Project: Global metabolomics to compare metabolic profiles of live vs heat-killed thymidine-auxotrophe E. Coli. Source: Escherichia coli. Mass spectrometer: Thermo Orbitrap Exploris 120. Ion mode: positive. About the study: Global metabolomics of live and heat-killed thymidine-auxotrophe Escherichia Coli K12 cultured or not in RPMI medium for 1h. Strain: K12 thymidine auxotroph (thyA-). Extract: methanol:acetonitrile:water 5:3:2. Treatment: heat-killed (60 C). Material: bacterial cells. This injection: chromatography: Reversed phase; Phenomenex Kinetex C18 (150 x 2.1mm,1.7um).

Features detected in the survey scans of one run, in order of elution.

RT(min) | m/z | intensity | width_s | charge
0.71 | 193.930 | 1.6e5 | 6 | -
0.71 | 234.957 | 1.2e5 | 7 | -
0.71 | 291.907 | 6.1e4 | 5 | -
0.73 | 102.034 | 5.8e5 | 2 | -
0.73 | 100.510 | 4.5e5 | 4 | -
0.73 | 168.983 | 1.2e5 | 8 | -
0.73 | 81.521 | 7.8e5 | 5 | -
0.73 | 105.520 | 9.1e4 | 8 | -
0.73 | 224.948 | 7.7e4 | 8 | -
0.73 | 96.515 | 5.2e4 | 8 | -
0.73 | 210.009 | 4.4e4 | 7 | -
0.73 | 108.023 | 3.6e4 | 6 | -
0.74 | 154.990 | 4.0e5 | 6 | -
0.74 | 99.531 | 2.9e5 | 15 | -
0.74 | 173.980 | 7.8e4 | 15 | -
0.74 | 143.997 | 7.7e4 | 62 | -
0.74 | 145.990 | 5.4e4 | 8 | -
0.74 | 131.974 | 1.7e5 | 12 | -
0.74 | 214.004 | 1.2e5 | 15 | -
0.74 | 151.035 | 8.9e4 | 59 | -
0.74 | 112.520 | 3.9e4 | 4 | -
0.74 | 169.006 | 3.8e4 | 6 | -
0.75 | 158.003 | 2.3e5 | 6 | -
0.75 | 127.979 | 1.0e5 | 7 | -
0.75 | 106.520 | 3.5e4 | 7 | -
0.75 | 141.114 | 6.2e5 | 7 | -
0.75 | 190.988 | 2.6e5 | 15 | -
0.75 | 186.993 | 1.4e5 | 12 | -
0.75 | 144.982 | 8.4e4 | 18 | -
0.75 | 81.521 | 7.5e5 | 3 | -
0.75 | 141.959 | 6.9e5 | 6 | -
0.75 | 182.029 | 2.0e5 | 8 | -
0.75 | 186.009 | 4.9e4 | 11 | -
0.75 | 103.019 | 4.1e4 | 8 | -
0.75 | 139.988 | 3.5e4 | 22 | -
0.76 | 130.050 | 3.6e5 | 6 | -
0.76 | 91.028 | 1.3e5 | 56 | -
0.76 | 167.013 | 1.1e5 | 62 | -
0.76 | 186.981 | 8.8e4 | 59 | -
0.76 | 133.515 | 3.6e4 | 4 | -
0.76 | 159.969 | 3.3e5 | 32 | 1
0.76 | 108.518 | 6.6e4 | 50 | -
0.76 | 199.169 | 3.6e4 | 64 | -
0.77 | 182.985 | 7.8e5 | 28 | 1
0.77 | 100.510 | 5.2e5 | 3 | -
0.77 | 112.018 | 4.2e5 | 32 | -
0.77 | 68.994 | 9.5e4 | 6 | -
0.77 | 130.008 | 5.3e4 | 58 | -
0.77 | 119.528 | 5.2e4 | 35 | -
0.77 | 154.990 | 3.8e5 | 14 | -
0.77 | 158.961 | 2.6e5 | 3 | -
0.77 | 170.982 | 1.3e5 | 14 | -
0.77 | 142.967 | 5.9e4 | 15 | -
0.77 | 143.040 | 5.8e4 | 52 | -
0.78 | 90.507 | 2.7e5 | 10 | -
0.78 | 128.951 | 2.1e5 | 12 | -
0.78 | 169.977 | 1.4e5 | 25 | -
0.78 | 112.520 | 3.6e4 | 2 | -
0.79 | 155.975 | 5.4e4 | 61 | -
0.79 | 158.961 | 3.5e5 | 1 | -
0.79 | 100.014 | 8.8e4 | 51 | -
0.80 | 111.021 | 9.1e5 | 2 | -
0.81 | 184.986 | 2.2e5 | 7 | -
0.81 | 101.012 | 3.5e4 | 7 | -
0.81 | 121.040 | 4.1e4 | 3 | -
0.82 | 90.507 | 2.7e5 | 6 | -
0.82 | 168.013 | 8.4e4 | 14 | -
0.82 | 210.060 | 3.9e4 | 12 | -
0.83 | 181.996 | 7.8e4 | 16 | -
0.83 | 146.961 | 6.3e4 | 22 | -
0.84 | 84.081 | 9.4e5 | 2 | -
0.84 | 101.509 | 8.0e4 | 59 | -
0.84 | 120.536 | 4.2e4 | 17 | -
0.84 | 69.045 | 3.7e4 | 15 | -
0.86 | 112.520 | 4.5e4 | 6 | -
0.86 | 132.102 | 5.0e5 | 12 | 1
0.87 | 235.960 | 3.9e4 | 11 | -
0.88 | 128.951 | 1.7e5 | 29 | -
0.89 | 141.959 | 6.5e5 | 15 | -
0.89 | 100.011 | 1.0e5 | 66 | -
0.90 | 161.970 | 3.8e4 | 57 | -
0.90 | 82.022 | 3.9e4 | 15 | -
0.91 | 83.038 | 5.7e4 | 6 | -
0.93 | 73.532 | 1.2e5 | 18 | -
0.93 | 68.993 | 9.0e4 | 6 | -
0.93 | 331.916 | 4.5e4 | 59 | -
0.93 | 153.998 | 3.8e4 | 14 | -
0.93 | 100.510 | 5.2e5 | 25 | -
0.93 | 81.521 | 7.2e5 | 2 | -
0.94 | 196.045 | 3.9e4 | 13 | -
0.95 | 158.003 | 2.8e5 | 16 | -
0.95 | 150.014 | 4.1e4 | 61 | -
0.95 | 176.972 | 2.5e5 | 9 | -
0.96 | 68.993 | 8.8e4 | 1 | -
0.97 | 102.034 | 5.3e5 | 5 | -
0.97 | 89.008 | 5.7e4 | 27 | -
0.98 | 148.977 | 1.2e5 | 11 | -
0.98 | 73.532 | 1.1e5 | 4 | -
0.98 | 170.488 | 6.1e4 | 57 | -
0.98 | 179.493 | 4.0e4 | 54 | -
0.98 | 131.974 | 1.7e5 | 5 | -
0.99 | 176.972 | 2.8e5 | 3 | 1
1.00 | 98.014 | 1.0e5 | 43 | -
1.01 | 81.521 | 8.2e5 | 6 | -
1.01 | 77.999 | 1.6e5 | 21 | -
1.01 | 232.980 | 3.8e4 | 6 | -
1.01 | 111.020 | 9.0e5 | 7 | -
1.01 | 82.537 | 6.3e5 | 35 | -
1.01 | 237.221 | 4.0e4 | 62 | -
1.02 | 68.994 | 9.3e4 | 3 | -
1.03 | 102.034 | 5.2e5 | 3 | -
1.03 | 241.216 | 4.4e4 | 63 | -
1.03 | 109.522 | 3.7e4 | 28 | -
1.04 | 249.957 | 3.8e4 | 27 | -
1.04 | 113.964 | 6.0e5 | 44 | -
1.04 | 154.990 | 3.6e5 | 5 | -
1.04 | 176.972 | 3.0e5 | 5 | -
1.04 | 171.993 | 2.4e5 | 25 | -
1.04 | 91.505 | 1.1e5 | 45 | -
1.04 | 111.969 | 4.0e4 | 62 | -
1.05 | 201.008 | 3.5e5 | 56 | -
1.05 | 112.520 | 3.9e4 | 5 | -
1.05 | 155.003 | 7.3e4 | 45 | -
1.05 | 83.038 | 5.9e4 | 2 | -
1.06 | 119.536 | 1.4e5 | 68 | -
1.07 | 111.020 | 9.1e5 | 11 | -
1.07 | 102.034 | 5.1e5 | 4 | -
1.07 | 158.003 | 2.6e5 | 7 | -
1.07 | 184.986 | 1.8e5 | 7 | -
1.07 | 219.019 | 6.9e4 | 52 | -
1.07 | 80.050 | 6.4e4 | 48 | -
1.07 | 101.012 | 4.2e4 | 4 | -
1.07 | 110.542 | 8.9e4 | 64 | -
1.08 | 68.993 | 8.0e4 | 2 | -
1.08 | 131.974 | 1.6e5 | 2 | -
1.09 | 77.999 | 1.8e5 | 8 | -
1.10 | 276.897 | 4.3e4 | 54 | -
1.11 | 81.521 | 7.8e5 | 2 | -
1.11 | 102.034 | 4.9e5 | 2 | -
1.11 | 83.038 | 4.1e4 | 2 | -
1.11 | 176.972 | 3.0e5 | 2 | -
1.12 | 97.515 | 3.1e5 | 46 | -
1.12 | 184.986 | 1.8e5 | 2 | -
1.12 | 181.996 | 5.7e4 | 2 | -
1.12 | 145.035 | 4.3e4 | 59 | -
1.12 | 195.993 | 1.8e5 | 41 | 1
1.13 | 68.993 | 9.0e4 | 2 | -
1.14 | 184.986 | 1.7e5 | 1 | -
1.14 | 131.974 | 1.6e5 | 2 | -
1.15 | 102.034 | 4.8e5 | 3 | -
1.15 | 158.003 | 2.4e5 | 2 | -
1.15 | 112.520 | 3.6e4 | 5 | -
1.16 | 154.990 | 3.5e5 | 6 | 1
1.16 | 115.076 | 3.6e4 | 4 | -
1.17 | 186.956 | 4.4e5 | 20 | 1
1.17 | 118.528 | 1.9e5 | 52 | -
1.18 | 111.550 | 1.1e5 | 61 | -
1.18 | 176.972 | 3.3e5 | 5 | -
1.18 | 131.974 | 1.5e5 | 1 | -
1.18 | 77.999 | 1.5e5 | 2 | -
1.19 | 141.959 | 6.6e5 | 9 | -
1.19 | 79.018 | 4.1e5 | 58 | -
1.20 | 81.521 | 7.3e5 | 11 | -
1.20 | 70.013 | 2.8e5 | 35 | -
1.21 | 141.114 | 5.8e5 | 6 | -
1.21 | 101.096 | 7.8e4 | 52 | -
1.21 | 102.034 | 5.1e5 | 2 | -
1.21 | 154.990 | 3.1e5 | 1 | -
1.21 | 148.977 | 1.5e5 | 39 | -
1.21 | 68.993 | 8.0e4 | 2 | -
1.22 | 176.972 | 3.4e5 | 2 | 1
1.22 | 159.969 | 3.3e5 | 1 | 1
1.22 | 83.038 | 6.1e4 | 4 | -
1.22 | 199.988 | 2.1e5 | 52 | -
1.22 | 182.029 | 7.1e4 | 39 | -
1.23 | 202.078 | 8.7e5 | 10 | -
1.23 | 99.531 | 2.8e5 | 3 | -
1.23 | 156.966 | 8.2e4 | 49 | -
1.23 | 181.996 | 6.0e4 | 6 | -
1.24 | 182.985 | 7.5e5 | 8 | -
1.24 | 68.993 | 8.6e4 | 1 | -
1.24 | 186.956 | 4.7e5 | 11 | -
1.24 | 102.034 | 4.4e5 | 2 | -
1.24 | 154.990 | 3.2e5 | 2 | 1
1.24 | 158.003 | 2.6e5 | 5 | -
1.25 | 105.016 | 5.1e4 | 58 | -
1.25 | 141.114 | 5.4e5 | 3 | -
1.25 | 159.969 | 3.5e5 | 3 | -
1.25 | 183.988 | 4.3e4 | 1 | -
1.25 | 121.065 | 9.9e4 | 59 | -
1.26 | 304.891 | 4.4e4 | 53 | -
1.26 | 176.013 | 7.2e4 | 62 | -
1.27 | 201.973 | 3.8e4 | 55 | -
1.27 | 77.999 | 1.7e5 | 11 | -
1.27 | 223.064 | 6.5e4 | 54 | -
1.28 | 154.967 | 8.5e4 | 53 | -
1.28 | 82.537 | 5.8e5 | 3 | -
1.28 | 154.990 | 3.1e5 | 3 | -
1.28 | 68.994 | 9.2e4 | 5 | -
1.29 | 74.096 | 5.0e4 | 33 | -
